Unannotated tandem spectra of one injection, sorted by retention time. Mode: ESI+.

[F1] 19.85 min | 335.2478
mass/charge,Abund
81.069,835
91.053,243
93.070,543
95.085,1000
105.070,380
107.085,631
109.102,547
111.080,166
119.085,356
121.101,537
123.079,188
123.117,412
131.087,257
133.101,528
135.117,303
137.095,206
137.130,216
145.100,397
147.117,289
149.094,221
149.131,291
159.118,312
161.133,703
163.150,207
173.135,257
175.149,234
187.149,249
201.162,500

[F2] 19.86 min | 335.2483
mass/charge,Abund
69.070,216
81.069,896
83.049,166
83.085,164
93.069,661
95.085,1000
105.069,263
107.085,701
109.102,567
119.085,545
121.101,483
123.080,196
123.115,383
131.086,270
133.101,509
135.116,586
137.099,208
137.128,174
145.100,373
147.117,357
149.132,253
159.117,230
161.132,532
163.112,182
173.134,225
175.150,183
187.148,216
201.163,576

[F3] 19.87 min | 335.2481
mass/charge,Abund
69.069,170
81.070,813
83.049,172
83.085,244
91.053,178
93.070,454
95.085,1000
105.069,400
107.085,572
109.100,584
119.086,352
121.101,480
123.116,401
131.085,230
133.101,458
135.117,385
137.096,185
137.133,188
145.100,414
147.117,253
149.093,182
149.131,290
159.117,341
161.132,503
173.132,242
175.150,213
187.147,194
201.163,450

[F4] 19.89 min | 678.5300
mass/charge,Abund
121.102,61
135.117,72
203.168,62
269.226,53
281.228,61
287.232,148
305.252,142
306.255,111
307.247,66
321.243,92
339.251,1000
340.252,300
341.256,85

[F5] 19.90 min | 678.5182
mass/charge,Abund
149.124,57
165.133,43
219.158,53
257.222,46
287.236,124
288.233,41
301.215,54
303.229,76
304.228,64
305.248,225
306.244,50
307.252,42
321.237,130
323.263,46
339.253,1000
340.263,168
340.325,57

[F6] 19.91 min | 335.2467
mass/charge,Abund
67.054,235
69.068,405
79.055,259
81.070,840
83.085,234
93.070,515
95.085,1000
105.069,439
107.085,626
109.102,671
119.084,605
121.101,603
123.117,390
131.086,380
133.103,524
135.119,310
137.097,251
137.132,283
145.101,382
147.120,353
149.132,382
159.118,330
161.131,686
163.146,233
173.133,302
175.147,302
187.149,233
201.163,617

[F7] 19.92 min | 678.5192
mass/charge,Abund
121.103,49
138.138,52
139.116,55
153.125,57
161.129,74
165.131,47
227.182,47
269.223,103
287.239,306
305.246,132
306.248,60
321.244,72
323.236,43
325.279,56
339.251,1000
339.364,75
340.257,276
341.255,77
574.639,44
584.437,43

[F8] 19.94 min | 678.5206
mass/charge,Abund
113.097,91
121.107,53
139.111,57
145.099,62
171.118,80
173.127,54
191.152,53
197.128,55
225.186,59
269.231,103
279.244,62
287.233,352
288.276,57
305.246,262
306.247,93
318.353,53
321.238,107
325.272,56
337.253,58
339.255,1000
340.260,240

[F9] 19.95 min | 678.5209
mass/charge,Abund
95.085,72
139.112,57
221.148,68
269.223,76
273.276,53
287.248,149
288.250,53
303.187,44
303.229,51
305.248,117
306.259,91
321.241,52
323.222,49
323.264,44
325.272,80
339.253,1000
340.256,191
341.258,52
368.084,44
435.328,103

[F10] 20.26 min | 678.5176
mass/charge,Abund
123.112,68
149.124,51
269.224,65
287.234,80
291.187,57
291.252,49
303.222,71
305.244,120
306.198,45
307.267,54
317.196,44
321.237,103
323.225,52
325.278,63
337.228,50
339.249,1000
340.265,104
351.231,43
516.236,56

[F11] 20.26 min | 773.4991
mass/charge,Abund
83.047,90
145.137,53
191.174,60
215.132,68
231.197,115
259.202,222
275.199,86
281.277,57
333.241,121
335.265,169
336.259,92
379.345,76
427.347,55
515.379,75
594.452,65
611.468,1000
612.457,347
613.477,65
756.541,65

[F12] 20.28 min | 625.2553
mass/charge,Abund
105.067,482
119.088,429
147.118,435
163.149,423
175.154,345
215.195,292
259.200,298
269.209,375
271.239,1000
283.260,321
287.239,554
303.221,506
305.254,381
333.246,292
337.214,435
494.340,298
522.296,381
538.241,494
565.212,393
566.283,310
581.261,518
591.507,357
608.283,435
609.424,333

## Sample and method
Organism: Eremophila abietina
Instrument: micrOTOF-Q II
Study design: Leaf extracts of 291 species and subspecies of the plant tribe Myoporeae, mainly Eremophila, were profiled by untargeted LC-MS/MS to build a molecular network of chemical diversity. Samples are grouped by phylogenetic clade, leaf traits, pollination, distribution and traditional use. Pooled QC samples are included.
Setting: eremean
Material: leaf extract
Phylogenetic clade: h11
Dataset: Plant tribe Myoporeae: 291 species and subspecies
